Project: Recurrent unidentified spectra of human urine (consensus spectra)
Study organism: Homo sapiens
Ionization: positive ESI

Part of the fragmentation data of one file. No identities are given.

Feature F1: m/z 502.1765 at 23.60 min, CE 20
top (above 50% of base peak): 356.0800, 502.1754
high (20-50%): 300.0172, 400.1099
mid (5-20%): 397.1073, 399.1078, 402.0867
low (below 5%): 274.0013, 299.0192

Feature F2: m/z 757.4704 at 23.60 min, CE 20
top (above 50% of base peak): 757.4700
low (below 5%): 299.0589

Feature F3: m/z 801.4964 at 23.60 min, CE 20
top (above 50% of base peak): 801.4960

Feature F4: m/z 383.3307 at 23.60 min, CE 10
top (above 50% of base peak): 383.3310
low (below 5%): 271.1536, 359.9116, 360.0289, 361.0260

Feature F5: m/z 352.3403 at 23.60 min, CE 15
top (above 50% of base peak): 329.3241, 352.3402
mid (5-20%): 75.0263, 93.0370, 232.9287, 311.3135
low (below 5%): 91.0576, 145.1045, 282.8941, 335.2795

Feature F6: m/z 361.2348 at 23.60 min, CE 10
top (above 50% of base peak): 361.2352
low (below 5%): 269.2263, 319.1949

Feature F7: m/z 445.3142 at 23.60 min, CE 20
top (above 50% of base peak): 445.3141
low (below 5%): 214.9177, 232.9284

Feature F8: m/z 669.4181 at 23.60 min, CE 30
top (above 50% of base peak): 669.4182
low (below 5%): 669.4860

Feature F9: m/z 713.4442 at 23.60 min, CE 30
top (above 50% of base peak): 713.4440

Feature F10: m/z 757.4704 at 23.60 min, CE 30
top (above 50% of base peak): 757.4701
low (below 5%): 299.0588

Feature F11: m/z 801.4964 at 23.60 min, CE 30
top (above 50% of base peak): 801.4959
low (below 5%): 184.0693

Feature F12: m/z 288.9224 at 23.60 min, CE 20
top (above 50% of base peak): 90.9768, 220.9346
mid (5-20%): 80.9480, 228.9980, 230.9932, 237.9082
low (below 5%): 82.9449, 208.0560, 224.9711, 262.9525

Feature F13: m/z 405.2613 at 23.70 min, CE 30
top (above 50% of base peak): 405.2611
low (below 5%): 293.1359

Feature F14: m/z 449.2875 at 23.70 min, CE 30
top (above 50% of base peak): 449.2873

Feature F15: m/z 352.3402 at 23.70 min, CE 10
top (above 50% of base peak): 352.3398
high (20-50%): 329.3243
low (below 5%): 178.2267, 204.9572, 311.8865, 328.8291, 328.8852, 329.8271, 329.9222, 335.2791

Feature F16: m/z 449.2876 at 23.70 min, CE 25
top (above 50% of base peak): 449.2873
low (below 5%): 228.9981

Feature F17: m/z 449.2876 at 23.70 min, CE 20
top (above 50% of base peak): 449.2873

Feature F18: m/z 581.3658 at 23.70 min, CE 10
top (above 50% of base peak): 581.3656
low (below 5%): 126.9922, 138.8635, 173.0780, 270.2896, 491.4399, 550.3251, 557.3459, 566.6828, 569.1533

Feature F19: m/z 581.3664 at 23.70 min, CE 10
top (above 50% of base peak): 581.3657
mid (5-20%): 173.0785, 217.2764, 233.1173, 245.9114, 326.6610, 371.8146, 444.9124, 490.1864, 516.2678

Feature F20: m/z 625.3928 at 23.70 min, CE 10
top (above 50% of base peak): 625.3920
mid (5-20%): 173.0784, 178.2263
low (below 5%): 103.0487, 204.7850, 237.8262, 348.7108, 468.7625, 535.5022, 617.4745

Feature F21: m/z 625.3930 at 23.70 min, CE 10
top (above 50% of base peak): 625.3915
mid (5-20%): 173.0783, 175.7859
low (below 5%): 122.1442, 186.1988, 349.8732, 371.7753, 483.1743, 485.5243, 621.8801

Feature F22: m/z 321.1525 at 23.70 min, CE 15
top (above 50% of base peak): 321.1497
mid (5-20%): 146.9820, 203.0445, 221.0553
low (below 5%): 80.9478, 136.0482, 184.8891, 252.8764, 256.8441, 274.8554

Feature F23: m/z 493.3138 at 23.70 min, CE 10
top (above 50% of base peak): 493.3136
low (below 5%): 288.9217

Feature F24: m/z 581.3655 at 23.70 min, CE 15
top (above 50% of base peak): 581.3656
mid (5-20%): 178.2260
low (below 5%): 72.8993, 80.9479, 89.0230, 173.0779, 228.9976, 288.9208, 414.2912, 444.9159

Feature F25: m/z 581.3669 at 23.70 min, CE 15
top (above 50% of base peak): 581.3657
mid (5-20%): 173.0779
low (below 5%): 189.0489, 221.0229, 235.1688, 288.9225, 454.0799, 481.8122, 528.8609, 531.8745

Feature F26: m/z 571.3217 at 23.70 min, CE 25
top (above 50% of base peak): 173.0784, 421.2325
high (20-50%): 228.9983
mid (5-20%): 80.9477, 89.0596, 133.0855, 230.9931, 235.2513, 271.9943, 385.8938

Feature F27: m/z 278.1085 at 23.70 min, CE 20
top (above 50% of base peak): 278.1092
mid (5-20%): 213.9234, 233.0702, 234.0735, 255.8808
low (below 5%): 77.0177, 80.9481, 173.1290, 236.9397, 255.9058

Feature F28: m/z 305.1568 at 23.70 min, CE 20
top (above 50% of base peak): 90.9769, 242.8679, 255.8814, 260.8782
high (20-50%): 283.8760
mid (5-20%): 224.8579, 265.8849, 278.8963, 283.8974, 284.1542

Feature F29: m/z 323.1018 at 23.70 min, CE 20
top (above 50% of base peak): 277.0963
high (20-50%): 259.8427, 277.8533, 278.0996
mid (5-20%): 75.0261, 93.0369, 233.0699, 282.8589, 282.9056, 300.8700

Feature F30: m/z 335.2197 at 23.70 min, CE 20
top (above 50% of base peak): 270.8693, 335.2194
high (20-50%): 288.8801
mid (5-20%): 149.0232, 252.8591, 271.8672, 288.9684, 289.8783, 293.8851, 311.8959
